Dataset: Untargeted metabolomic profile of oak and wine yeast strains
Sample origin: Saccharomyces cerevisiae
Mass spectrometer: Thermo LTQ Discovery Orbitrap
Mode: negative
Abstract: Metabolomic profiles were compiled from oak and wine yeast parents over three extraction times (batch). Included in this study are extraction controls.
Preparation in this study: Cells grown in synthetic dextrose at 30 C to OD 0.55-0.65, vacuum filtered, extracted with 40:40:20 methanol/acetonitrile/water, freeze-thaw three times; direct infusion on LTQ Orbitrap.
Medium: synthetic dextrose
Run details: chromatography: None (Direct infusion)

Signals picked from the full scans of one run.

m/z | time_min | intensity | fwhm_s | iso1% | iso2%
94.981 | 0.24 | 1.7e6 | 4 | - | -
145.062 | 0.24 | 1.2e6 | 13 | 5 | -
325.126 | 0.24 | 3.2e5 | 4 | - | -
119.036 | 0.24 | 2.0e5 | 16 | - | -
168.991 | 0.24 | 1.5e5 | 6 | - | -
174.078 | 0.24 | 1.1e5 | 3 | - | -
194.947 | 0.24 | 9.6e4 | 5 | - | -
127.052 | 0.24 | 9.5e4 | 12 | - | -
215.033 | 0.24 | 7.9e4 | 4 | - | -
154.063 | 0.24 | 7.6e4 | 6 | - | -
158.971 | 0.24 | 7.5e4 | 6 | - | -
104.036 | 0.24 | 6.5e4 | 5 | - | -
361.008 | 0.24 | 5.9e4 | 5 | - | -
115.041 | 0.24 | 5.1e4 | 13 | - | -
277.074 | 0.24 | 4.9e4 | 4 | - | -
246.067 | 0.24 | 4.5e4 | 2 | - | -
284.099 | 0.24 | 4.3e4 | 4 | - | -
196.071 | 0.24 | 3.2e4 | 7 | - | -
114.028 | 0.24 | 3.1e4 | 3 | - | -
320.988 | 0.24 | 2.9e4 | 2 | - | -
179.057 | 0.25 | 1.2e6 | 7 | 5 | -
359.120 | 0.25 | 6.8e5 | 5 | 15 | -
143.036 | 0.25 | 1.8e5 | 14 | - | -
134.917 | 0.25 | 1.6e5 | 11 | - | -
184.002 | 0.25 | 1.6e5 | 8 | - | -
307.085 | 0.25 | 1.3e5 | 4 | - | -
283.030 | 0.25 | 1.2e5 | 6 | - | -
156.991 | 0.25 | 1.1e5 | 7 | - | -
168.028 | 0.25 | 1.0e5 | 9 | - | -
141.018 | 0.25 | 1.0e5 | 7 | - | -
336.962 | 0.25 | 9.2e4 | 4 | - | -
228.920 | 0.25 | 8.4e4 | 6 | - | -
354.153 | 0.25 | 8.0e4 | 6 | - | -
187.043 | 0.25 | 7.9e4 | 5 | - | -
153.017 | 0.25 | 6.7e4 | 8 | - | -
217.012 | 0.25 | 6.5e4 | 6 | - | -
352.936 | 0.25 | 5.0e4 | 6 | - | -
266.005 | 0.25 | 3.9e4 | 4 | - | -
112.986 | 0.25 | 2.8e4 | 5 | - | -
76.970 | 0.26 | 7.5e5 | 6 | - | -
201.039 | 0.26 | 4.6e4 | 5 | - | -
216.956 | 0.26 | 3.7e4 | 4 | - | -
783.165 | 0.26 | 3.6e4 | 7 | - | -
131.036 | 0.27 | 8.0e4 | 15 | - | -
290.871 | 0.27 | 3.3e4 | 4 | - | -
216.125 | 0.28 | 7.8e4 | 5 | - | -
167.044 | 0.28 | 6.7e4 | 5 | - | -
321.211 | 0.28 | 5.5e4 | 7 | - | -
157.124 | 0.28 | 3.3e4 | 4 | - | -
318.952 | 0.28 | 3.1e4 | 7 | - | -
161.046 | 0.28 | 2.5e5 | 13 | - | -
149.046 | 0.28 | 3.3e4 | 7 | - | -
281.108 | 0.29 | 8.0e4 | 13 | - | -
252.886 | 0.30 | 4.4e4 | 11 | - | -
268.860 | 0.30 | 4.2e4 | 7 | - | -
346.838 | 0.30 | 3.7e4 | 8 | - | -
290.842 | 0.31 | 4.8e4 | 9 | - | -
240.881 | 0.32 | 4.3e4 | 5 | - | -
330.864 | 0.32 | 3.7e4 | 10 | - | -
174.909 | 0.32 | 3.2e4 | 3 | - | -
256.854 | 0.32 | 3.0e4 | 4 | - | -
399.749 | 0.35 | 4.1e4 | 4 | - | -
143.108 | 0.35 | 2.8e4 | 3 | - | -
94.981 | 0.36 | 2.8e6 | 7 | - | -
270.849 | 0.36 | 8.2e4 | 12 | - | -
195.087 | 0.36 | 6.8e4 | 23 | - | -
382.819 | 0.36 | 4.8e4 | 9 | - | -
141.017 | 0.36 | 4.3e4 | 4 | - | -
699.845 | 0.36 | 4.0e4 | 2 | - | -
147.068 | 0.36 | 3.5e4 | 7 | - | -
320.844 | 0.37 | 1.3e5 | 12 | - | -
276.854 | 0.37 | 1.2e5 | 12 | - | -
222.886 | 0.37 | 1.1e5 | 12 | - | -
198.906 | 0.37 | 8.3e4 | 9 | - | -
358.800 | 0.37 | 7.6e4 | 12 | - | -
196.963 | 0.37 | 6.2e4 | 7 | - | -
376.814 | 0.37 | 2.7e4 | 5 | - | -
236.862 | 0.38 | 2.5e5 | 12 | - | -
342.826 | 0.38 | 1.9e5 | 13 | - | -
173.105 | 0.38 | 1.6e5 | 24 | - | -
159.007 | 0.38 | 1.6e5 | 15 | - | -
115.017 | 0.38 | 1.2e5 | 14 | - | -
238.860 | 0.38 | 6.9e4 | 8 | - | -
354.832 | 0.38 | 6.4e4 | 13 | - | -
154.916 | 0.38 | 6.1e4 | 14 | - | -
235.041 | 0.38 | 4.3e4 | 11 | - | -
336.818 | 0.38 | 3.9e4 | 6 | - | -
248.870 | 0.38 | 3.1e4 | 7 | - | -
344.824 | 0.38 | 3.0e4 | 10 | - | -
288.896 | 0.39 | 4.0e4 | 2 | - | -
173.958 | 0.39 | 3.7e4 | 7 | - | -
196.806 | 0.39 | 2.7e4 | 3 | - | -
230.950 | 0.40 | 5.8e4 | 17 | - | -
171.140 | 0.40 | 4.2e4 | 4 | - | -
308.928 | 0.41 | 5.9e4 | 12 | - | -
250.907 | 0.41 | 4.6e4 | 8 | - | -
308.837 | 0.41 | 4.3e4 | 5 | - | -
699.857 | 0.41 | 3.7e4 | 3 | - | -
132.937 | 0.41 | 3.6e4 | 16 | - | -
145.099 | 0.41 | 3.4e4 | 6 | - | -
66.086 | 0.41 | 2.3e4 | 6 | - | -
192.994 | 0.41 | 2.3e5 | 22 | - | -
211.061 | 0.41 | 5.6e4 | 12 | - | -
292.828 | 0.41 | 4.1e4 | 7 | - | -
216.005 | 0.41 | 2.9e4 | 5 | - | -
76.964 | 0.41 | 2.5e4 | 6 | - | -
318.901 | 0.43 | 8.1e4 | 14 | - | -
150.948 | 0.43 | 6.1e4 | 8 | - | -
195.790 | 0.43 | 5.5e4 | 5 | - | -
262.878 | 0.43 | 5.0e4 | 11 | - | -
157.064 | 0.44 | 1.7e5 | 17 | - | -
348.827 | 0.45 | 4.5e4 | 13 | - | -
438.816 | 0.45 | 2.7e4 | 6 | - | -
94.981 | 0.46 | 3.1e6 | 14 | - | -
322.884 | 0.46 | 4.0e4 | 7 | - | -
454.792 | 0.46 | 2.4e4 | 5 | - | -
157.124 | 0.47 | 4.1e4 | 6 | - | -
78.967 | 0.47 | 3.7e4 | 9 | - | -
59.051 | 0.48 | 1.6e5 | 4 | - | -
304.870 | 0.48 | 1.1e5 | 12 | - | -
60.993 | 0.48 | 9.1e4 | 3 | - | -
330.865 | 0.48 | 2.8e4 | 4 | - | -
220.888 | 0.49 | 8.0e5 | 14 | - | -
160.950 | 0.49 | 3.0e5 | 10 | - | -
116.960 | 0.49 | 2.1e5 | 10 | - | -
178.964 | 0.49 | 3.0e4 | 10 | - | -
323.190 | 0.49 | 2.4e4 | 3 | - | -
486.009 | 0.50 | 5.1e4 | 12 | - | -
399.748 | 0.50 | 4.3e4 | 5 | - | -
279.003 | 0.50 | 3.8e4 | 5 | - | -
171.140 | 0.50 | 3.3e4 | 6 | - | -
216.005 | 0.54 | 3.5e4 | 2 | - | -
195.787 | 0.54 | 4.3e4 | 6 | - | -
143.108 | 0.54 | 3.1e4 | 14 | - | -
399.730 | 0.55 | 3.7e4 | 5 | - | -
96.985 | 0.55 | 2.9e4 | 6 | - | -
101.025 | 0.56 | 2.4e4 | 4 | - | -
196.853 | 0.57 | 2.9e4 | 3 | - | -
318.122 | 0.57 | 2.6e4 | 3 | - | -
358.881 | 0.58 | 3.9e4 | 4 | - | -
59.050 | 0.59 | 1.2e5 | 11 | - | -
195.795 | 0.59 | 6.8e4 | 14 | - | -
173.958 | 0.59 | 3.4e4 | 7 | - | -
157.124 | 0.59 | 2.2e4 | 2 | - | -
232.897 | 0.60 | 3.3e4 | 3 | - | -
317.024 | 0.60 | 2.4e4 | 3 | - | -
354.834 | 0.62 | 4.5e4 | 8 | - | -
272.923 | 0.62 | 3.2e4 | 6 | - | -
214.914 | 0.63 | 2.9e4 | 2 | - | -
486.005 | 0.63 | 5.2e4 | 6 | - | -
699.849 | 0.64 | 4.0e4 | 6 | - | -
258.921 | 0.64 | 3.7e4 | 4 | - | -
150.948 | 0.64 | 2.7e4 | 5 | - | -
352.226 | 0.67 | 3.3e4 | 5 | - | -
66.086 | 0.67 | 2.5e4 | 11 | - | -
94.981 | 0.71 | 2.7e6 | 2 | - | -
322.883 | 0.71 | 3.2e4 | 6 | - | -
321.212 | 0.71 | 2.7e4 | 4 | - | -
